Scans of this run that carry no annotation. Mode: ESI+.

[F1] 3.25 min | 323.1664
mz: [80.0497,84.0813,96.0438,96.0820,97.0642,114.0566,120.0826,122.0615,124.0759,130.0809,136.0761,137.0593,162.0527,171.1175,187.1150,191.0803,214.1227,246.1163]
intensity: [79,437,111,137,86,66,303,57,999,57,177,91,116,71,71,90,60,137]

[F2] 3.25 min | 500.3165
mz: [70.0676,86.1004,136.0745,141.1044,143.1205,147.0431,155.0794,167.0798,169.0993,169.1299,173.0899,187.1449,215.1395,217.1161,222.1178,286.1746,479.2567,497.2899]
intensity: [356,157,128,125,104,106,84,97,103,118,109,501,999,141,142,119,83,80]

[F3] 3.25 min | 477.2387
mz: [70.0656,84.0440,86.0961,110.0732,116.0698,120.0810,126.0570,129.1020,136.0734,156.0463,170.1426,173.1024,181.0938,187.1117,200.1272,217.1173,223.1614,257.1176]
intensity: [661,999,980,912,710,589,565,647,478,439,367,372,420,439,463,507,439,401]

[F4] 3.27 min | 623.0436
mz: [331.9557,351.9605,393.9695,413.9785,415.9735,455.9880,475.9934,477.9886,540.0059,541.0075,558.0147]
intensity: [55,68,136,76,99,156,140,320,999,94,280]

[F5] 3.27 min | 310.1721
mz: [85.0296,91.0559,110.0700,119.0480,120.0810,136.0531,146.0360,147.0447,147.0826,157.0406,164.0470,167.0710,175.0400,176.0443,179.0696,207.0650,251.0921,252.0930]
intensity: [134,292,124,366,176,125,87,468,138,98,102,246,766,115,104,692,999,167]

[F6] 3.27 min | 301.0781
mz: [70.0655,84.0809,86.0966,105.0707,110.0704,114.0555,115.0528,116.0712,117.0576,125.0722,130.0654,132.0816,142.0661,143.1167,144.0801,159.0917,160.0966,170.0622]
intensity: [126,121,184,69,131,85,70,67,160,94,315,950,260,98,156,999,135,229]

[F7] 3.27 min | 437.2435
mz: [72.0811,84.0440,84.0800,86.0963,116.0697,120.0804,129.1008,147.0460,173.1310,175.1105,177.0994,198.0932,205.0978,212.1112,213.1192,217.0995,218.0748,228.1460]
intensity: [313,410,308,292,421,999,440,230,216,246,302,281,208,227,205,213,205,227]

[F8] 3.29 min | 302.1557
mz: [70.0658,114.0556,115.0552,116.0710,117.0582,118.0646,125.0706,130.0661,131.0695,132.0811,133.0844,142.0654,143.0709,144.0815,159.0919,160.0948,170.0608,171.0659]
intensity: [120,108,126,81,96,29,62,291,38,774,82,217,24,79,999,103,175,20]

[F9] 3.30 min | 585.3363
mz: [70.0658,86.0965,110.0705,115.0506,120.0812,171.1133,183.1497,227.1025,228.1360,229.1555,230.1581,244.0955,255.1370,284.1264,329.1820,340.1803,343.1934,357.1786]
intensity: [73,72,42,34,66,134,53,56,206,999,178,74,32,38,94,37,38,101]

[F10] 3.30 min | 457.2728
mz: [70.0678,72.0814,107.0481,116.0700,120.0817,123.0461,147.0446,163.0388,165.0545,201.1243,205.1316,206.1184,221.1328,222.1140,229.1531,230.1591,267.1227,277.1896]
intensity: [157,184,151,204,329,124,161,135,182,334,139,579,178,999,388,210,108,236]

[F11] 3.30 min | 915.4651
mz: [204.0863,341.2202,365.2163,366.2217,369.2124,370.2124,486.2203,487.2247,488.2345,656.3164,682.3430,721.1560,779.3965,780.3989,781.3979,912.2784,912.9539,913.4017]
intensity: [48,42,115,39,354,66,999,201,35,32,38,38,262,97,32,32,63,33]

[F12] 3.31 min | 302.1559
mz: [70.0655,114.0555,115.0553,116.0714,117.0584,118.0644,125.0712,130.0654,131.0694,132.0812,133.0850,142.0660,143.0693,144.0818,158.0834,159.0923,160.0948,170.0603]
intensity: [99,105,102,96,123,35,59,311,40,858,111,255,27,120,33,999,75,136]

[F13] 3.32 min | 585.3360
mz: [70.0655,86.0978,115.0884,120.0825,129.1019,143.1194,171.1130,183.1502,217.1034,226.1544,228.1372,229.1553,230.1622,244.0928,260.0866,329.1728,357.1766,558.0208]
intensity: [72,181,50,56,65,42,118,49,43,46,159,999,117,50,49,51,67,42]

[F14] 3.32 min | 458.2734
mz: [70.0669,72.0816,84.0798,110.0719,120.0797,123.0447,136.0743,165.0545,199.1090,201.1196,206.1176,207.1204,221.1270,222.1123,223.1151,292.2054,293.1847,294.2175]
intensity: [211,169,85,126,138,150,117,97,110,90,529,168,169,999,93,146,197,86]

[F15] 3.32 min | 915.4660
mz: [197.1259,204.0886,270.1448,337.2217,341.2193,365.2191,366.2216,369.2135,370.2135,371.2141,389.1624,486.2209,487.2254,488.2241,779.3914,780.3985,912.9442,913.4567]
intensity: [30,71,32,34,31,113,37,128,101,29,30,999,255,76,187,82,30,37]

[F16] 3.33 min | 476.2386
mz: [86.0974,102.0561,117.0343,120.0811,129.0668,144.0638,155.0781,159.0907,160.0954,173.0955,177.0582,187.1071,196.1010,201.1218,217.1177,221.0812,222.0863,313.1078]
intensity: [236,46,48,150,49,45,74,79,46,51,137,51,53,53,63,999,209,61]

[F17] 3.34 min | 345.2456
mz: [70.0663,74.0602,84.0440,86.0972,100.0765,101.0594,110.0705,112.0771,120.0829,130.0641,142.1217,159.1006,168.1377,186.1490,187.0295,187.1504,188.1519,266.1234]
intensity: [97,51,55,619,74,325,51,171,70,63,138,54,253,999,57,234,55,64]

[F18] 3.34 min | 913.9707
mz: [217.1186,341.2213,365.2167,369.2130,370.2107,486.2208,487.2219,488.2182,509.2613,683.2843,779.4022,780.4015,781.4121,902.7837,910.2318,910.4481,911.3690,912.4591]
intensity: [43,54,118,144,31,999,184,40,28,24,192,71,32,19,19,34,30,64]

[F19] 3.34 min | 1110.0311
mz: [186.0758,486.2200,487.2220,490.1651,561.2137,562.2197,757.3293,758.3422,759.3420,779.4021,780.3966,1106.5015]
intensity: [43,999,121,65,258,85,464,166,73,199,77,64]

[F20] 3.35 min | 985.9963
mz: [204.0868,294.1826,302.1490,365.2198,366.1354,481.2861,486.2207,487.2218,491.2549,509.2705,510.2737,630.2712,779.3885,780.4000,781.4005,902.7113,924.4434,985.9846]
intensity: [67,45,62,82,63,45,999,311,44,427,68,119,252,44,60,49,48,47]

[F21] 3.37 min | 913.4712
mz: [197.1242,204.0880,266.1479,295.1178,365.2198,366.1360,366.2159,369.2137,486.2199,487.2222,488.2167,509.2715,510.2775,779.3927,780.4016,781.4099,910.4487,911.4343]
intensity: [25,46,27,31,141,46,42,154,999,184,42,26,24,171,88,25,33,47]

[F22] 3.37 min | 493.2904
mz: [86.0977,98.0976,112.1117,116.0690,119.0505,120.0584,155.0807,155.1179,214.1950,229.2048,251.0751,265.0857,266.0904,322.1412,419.1970,450.2434,464.2546,476.2560]
intensity: [87,119,79,83,128,74,79,235,145,300,263,999,128,136,74,58,199,97]

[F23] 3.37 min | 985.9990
mz: [128.0712,204.0854,314.1758,371.1946,486.2191,487.2148,488.2208,509.2718,510.2762,630.2793,779.3958,868.2584,982.4435]
intensity: [67,163,121,98,999,194,88,127,170,118,185,61,77]

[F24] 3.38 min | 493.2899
mz: [70.0657,84.0816,86.0971,98.0986,119.0491,120.0564,120.0809,129.1391,155.1179,214.1931,229.2015,251.0709,253.0869,265.0868,266.0886,322.1423,464.2523,476.2520]
intensity: [68,79,94,127,170,123,109,73,348,69,263,180,98,999,251,78,87,95]

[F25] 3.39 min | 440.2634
mz: [72.0810,86.0976,98.0629,116.0721,120.0822,129.1020,132.0807,147.0441,201.1252,206.1184,207.1239,211.1215,213.1226,223.1444,268.1637,277.1929,294.2184,440.2588]
intensity: [104,67,65,100,245,106,85,721,72,999,130,83,73,157,84,304,320,101]

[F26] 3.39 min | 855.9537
mz: [70.0652,204.0881,294.1834,314.1737,353.1830,365.2212,366.2224,369.2138,371.1934,372.1971,373.1998,394.1669,631.2842,664.3651,665.3667,851.9508]
intensity: [28,89,34,47,28,105,37,41,999,282,63,28,31,132,65,30]

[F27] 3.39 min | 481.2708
mz: [70.0644,84.0809,86.0968,116.0728,120.0791,132.0820,136.0781,150.0561,193.0934,195.0770,201.0524,202.0825,223.0748,230.1436,270.1158,281.1271,309.1356,317.1121]
intensity: [478,576,614,467,918,462,674,418,429,505,385,478,999,456,728,391,565,429]

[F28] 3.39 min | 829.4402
mz: [126.0573,204.0878,205.0907,217.1185,274.0894,314.1705,315.1747,318.1650,365.2238,366.1486,371.1950,486.2183,518.1517,600.2653,607.3494,611.3300,793.8290,827.3198]
intensity: [71,124,58,148,100,999,193,57,217,58,83,78,53,54,164,88,52,89]

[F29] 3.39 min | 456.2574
mz: [72.0819,86.0962,107.0483,119.0496,120.0817,145.0295,147.0444,163.0394,206.1181,207.1211,222.1145,223.1151,223.1483,277.1919,293.1861,294.2187,295.2253,310.2122]
intensity: [176,69,67,54,59,115,188,658,999,139,249,56,92,330,70,366,52,101]

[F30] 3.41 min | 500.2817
mz: [72.0814,86.0969,116.0716,143.1198,145.0619,171.1144,173.0559,185.1643,189.0863,215.1407,240.1328,258.1437,259.1507,272.1269,286.1401,287.1425,357.2211,385.2127]
intensity: [126,999,466,81,64,66,176,90,62,282,82,480,77,98,619,81,131,94]

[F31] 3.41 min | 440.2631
mz: [70.0658,72.0818,86.0972,119.0498,120.0824,129.1022,147.0447,148.0429,148.0756,155.1189,201.1216,206.1179,207.1213,223.1445,277.1909,278.1924,294.2187,295.2195]
intensity: [74,111,61,86,72,76,682,50,197,54,59,999,108,152,374,49,356,88]

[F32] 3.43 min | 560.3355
mz: [89.0594,99.0447,110.0680,120.0802,126.0537,133.0864,155.0726,156.0768,196.0597,200.1368,201.1202,203.1036,217.1204,295.0686,305.1283,337.0760,379.0787,409.0971]
intensity: [902,676,573,778,551,772,857,806,693,607,704,613,772,607,766,766,999,726]

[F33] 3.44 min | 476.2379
mz: [70.0670,84.0442,84.0827,86.0969,91.0527,110.0734,116.0713,120.0807,141.1038,145.0268,159.0937,177.0557,187.0943,203.1057,221.0810,222.0877,280.1284,300.1244]
intensity: [164,66,79,162,90,117,98,103,108,91,80,157,67,64,999,181,65,64]

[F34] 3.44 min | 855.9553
mz: [213.1209,214.1371,314.1641,365.2150,369.2169,371.1926,372.1990,373.1987,376.1894,644.0029,664.3637,665.3746,852.3586]
intensity: [77,40,46,100,113,999,131,65,76,98,135,61,70]

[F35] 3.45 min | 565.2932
mz: [70.0660,116.0702,120.0806,159.1096,180.1034,185.0929,195.0748,337.0679,355.0836,379.0818,391.0807,392.0921,409.0954,427.1017,431.1711,433.0960,451.1084,457.1201]
intensity: [417,263,417,266,286,236,280,359,312,999,666,429,456,619,239,598,222,234]

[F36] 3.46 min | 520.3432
mz: [70.0644,83.0490,89.0606,107.0485,120.0813,133.0865,136.0762,144.0715,147.0433,156.0779,201.1269,231.1525,233.0662,318.1698,351.1368,423.2194,442.2623,518.2016]
intensity: [274,221,353,165,237,999,193,165,239,167,355,177,174,167,167,172,190,214]

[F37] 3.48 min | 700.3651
mz: [70.0655,116.0726,126.0556,162.0531,183.1146,215.1410,229.1173,229.1540,230.1605,244.0946,256.1333,343.1565,385.1644,427.2590,428.2527,472.2006,473.2057,543.2898]
intensity: [217,93,99,106,99,92,173,999,111,149,105,89,92,194,97,238,88,110]

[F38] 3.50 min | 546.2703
mz: [86.0969,146.0256,181.0609,191.0489,199.0724,199.1795,211.1050,215.1381,229.1539,294.1468,302.0825,312.1552,320.0919,403.0938,404.0984,415.1677,433.1752,434.1783]
intensity: [612,210,251,199,493,365,124,192,355,235,275,999,569,364,125,158,666,141]

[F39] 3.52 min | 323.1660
mz: [80.0509,81.0699,84.0812,96.0820,106.0647,120.0809,122.0599,124.0765,125.0779,130.0654,136.0763,137.0796,138.0901,164.0706,165.0737,182.0819,200.1088,245.1315]
intensity: [27,19,19,96,44,27,54,508,28,16,999,100,34,979,132,133,20,16]

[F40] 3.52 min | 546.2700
mz: [86.0966,89.0600,181.0634,182.0813,191.0480,199.0724,199.1821,211.1113,235.1128,266.1494,294.1456,302.0827,312.1571,320.0907,323.1499,433.1759,500.2422,518.2672]
intensity: [999,174,281,184,209,455,327,149,143,186,213,387,956,505,166,673,126,126]

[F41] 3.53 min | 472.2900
mz: [84.0806,136.0752,137.0595,147.0451,171.0777,177.0547,205.1337,206.1181,207.1195,215.1444,236.1293,237.1287,249.0757,277.1895,294.2205,306.2193,307.2059,324.2268]
intensity: [94,88,262,107,127,181,120,756,126,97,999,113,157,103,98,110,183,169]

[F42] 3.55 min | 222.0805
mz: [89.0384,91.0533,92.0497,106.0655,107.0498,116.0498,117.0539,119.0496,133.0553,134.0605,144.0444,145.0480,147.0420,148.0403,149.0495,162.0553,163.0592,192.0341]
intensity: [94,63,102,45,119,527,60,72,32,231,648,32,36,120,26,999,95,37]

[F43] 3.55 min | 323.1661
mz: [81.0703,82.0639,91.0521,105.0490,106.0642,107.0497,110.0723,122.0588,124.0754,134.0952,136.0759,137.0601,137.0822,164.0712,165.0735,180.1004,182.0788,202.1075]
intensity: [32,27,29,28,32,26,33,38,305,35,942,87,70,999,87,37,38,32]

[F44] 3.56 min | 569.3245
mz: [70.0662,86.0968,116.0753,116.0885,120.0790,185.1683,186.1187,187.1464,213.1186,213.1573,245.1131,277.1924,299.1169,349.0759,357.2126,391.2272,566.2747,569.3171]
intensity: [67,69,41,38,67,48,40,57,47,46,118,60,40,40,42,39,45,999]

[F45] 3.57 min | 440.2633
mz: [72.0817,91.0547,107.0495,119.0495,147.0444,148.0476,149.0592,205.1341,206.1182,207.1210,218.1174,223.1452,276.2085,277.1914,278.1944,294.2182,295.2206,423.2305]
intensity: [85,36,122,156,999,109,52,53,959,132,53,71,24,205,46,256,45,23]

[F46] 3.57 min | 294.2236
mz: [70.0664,72.0848,101.0794,107.0498,130.0634,132.9990,149.0609,150.0620,206.1191,207.1241]
intensity: [64,83,71,999,52,55,165,69,542,54]

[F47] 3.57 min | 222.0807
mz: [84.0805,89.0362,91.0549,92.0515,105.0459,107.0498,116.0504,119.0501,133.0515,134.0595,144.0443,145.0482,147.0450,148.0403,162.0549,163.0602,174.0220,206.1198]
intensity: [48,74,181,143,47,339,678,360,52,340,642,53,202,139,999,135,53,84]

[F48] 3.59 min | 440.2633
mz: [72.0811,91.0553,107.0494,119.0498,147.0443,148.0476,149.0588,204.1026,205.1335,206.1183,207.1216,218.1178,223.1449,277.1909,278.1945,294.2170,295.2214,423.2312]
intensity: [95,37,121,156,976,112,35,56,33,999,149,42,71,178,39,258,40,22]

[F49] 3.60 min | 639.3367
mz: [116.0695,187.1448,218.1048,236.1107,251.1401,263.1383,265.1525,279.1346,293.1492,295.1658,297.1491,313.1771,323.1596,331.1873,332.1895,341.1692,440.2191,470.2332]
intensity: [449,289,306,226,238,999,219,334,229,817,266,673,801,524,226,290,328,391]

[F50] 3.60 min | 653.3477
mz: [86.0973,197.1294,203.1039,206.0843,207.1124,229.1554,302.1703,303.1676,309.1431,339.2029,345.1426,380.2300,399.1559,403.2450,407.1317,452.2233,583.9414,608.1238]
intensity: [954,806,818,784,704,704,693,716,749,749,795,806,681,999,795,761,716,716]

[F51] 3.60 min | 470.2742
mz: [72.0821,84.0824,86.0958,119.0503,137.0599,147.0446,148.0482,177.0564,206.1178,218.1194,235.1445,236.1288,237.1318,253.1555,307.2020,308.2034,324.2270,325.2342]
intensity: [87,56,69,112,215,990,125,128,82,59,60,999,176,173,414,100,411,142]

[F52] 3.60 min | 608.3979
mz: [70.0653,89.0617,98.0606,129.1050,133.0865,169.1339,177.1125,197.1310,213.1229,215.1396,221.1379,281.1142,296.1998,297.2049,311.1252,395.2606,590.3647,592.3774]
intensity: [320,282,201,137,999,256,455,446,660,198,137,139,340,162,143,491,461,457]

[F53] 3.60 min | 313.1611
mz: [84.0838,86.0972,93.0691,103.0555,105.0437,107.0478,119.0479,120.0813,121.0852,130.0627,146.0595,164.0250,189.0989,195.0045,196.0994,204.1475,215.0602,229.0466]
intensity: [22,26,27,155,26,46,29,999,141,24,28,23,26,25,23,23,25,31]

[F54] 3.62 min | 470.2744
mz: [70.0658,72.0816,107.0502,119.0491,137.0596,145.0291,147.0453,149.0607,177.0556,178.0600,206.1184,236.1285,248.1250,277.1910,294.2194,295.2210,307.2029,324.2281]
intensity: [61,115,67,66,104,387,481,62,999,110,491,405,68,96,175,64,125,239]

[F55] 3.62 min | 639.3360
mz: [116.0715,120.0813,218.1039,236.1128,251.1390,263.1389,265.1555,279.1347,293.1493,295.1666,313.1759,323.1589,331.1897,341.1728,349.1888,359.1800,440.2207,470.2233]
intensity: [452,306,266,199,187,999,448,465,444,617,642,648,529,398,203,350,217,187]

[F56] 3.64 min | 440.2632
mz: [70.0653,72.0815,107.0494,119.0525,147.0445,148.0466,201.0559,204.1029,205.1054,206.1184,207.1209,215.1392,256.0601,275.1752,277.1919,292.1999,294.2175,323.0887]
intensity: [56,168,56,145,999,103,119,535,74,179,77,93,216,65,72,140,240,181]

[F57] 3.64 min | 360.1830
mz: [77.0399,86.0967,117.0761,127.0332,132.1023,180.1018,188.0694,199.1850,214.1133,226.0918,258.1072,287.1460,347.1649]
intensity: [677,999,693,532,507,620,612,709,459,798,548,483,612]

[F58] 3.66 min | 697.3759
mz: [70.0663,116.0725,126.0546,130.0867,133.0854,136.0743,180.1035,213.1266,217.1203,252.1339,271.1268,288.1375,299.1348,326.2068,327.1319,446.1879,694.4138,695.4126]
intensity: [623,464,623,528,575,608,456,760,767,496,664,512,512,504,999,536,504,504]

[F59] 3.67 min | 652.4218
mz: [86.0971,89.0600,116.0690,120.0825,126.0559,131.0691,133.0863,156.0766,159.0955,166.0883,177.1133,219.1250,221.1397,263.1407,342.2053,635.3990,649.2950,652.4210]
intensity: [529,999,441,309,411,238,632,238,241,247,928,364,447,309,215,253,264,220]

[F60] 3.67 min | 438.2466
mz: [72.0819,91.0556,119.0503,120.0820,147.0448,148.0499,201.0567,203.0936,203.1168,204.1024,229.1575,256.0622,275.1762,276.1824,291.0656,292.2016,323.0917,348.1259]
intensity: [97,62,136,63,999,182,149,85,76,888,82,160,170,79,171,302,190,89]

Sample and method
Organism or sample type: Homo sapiens
MS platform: maXis
Preparation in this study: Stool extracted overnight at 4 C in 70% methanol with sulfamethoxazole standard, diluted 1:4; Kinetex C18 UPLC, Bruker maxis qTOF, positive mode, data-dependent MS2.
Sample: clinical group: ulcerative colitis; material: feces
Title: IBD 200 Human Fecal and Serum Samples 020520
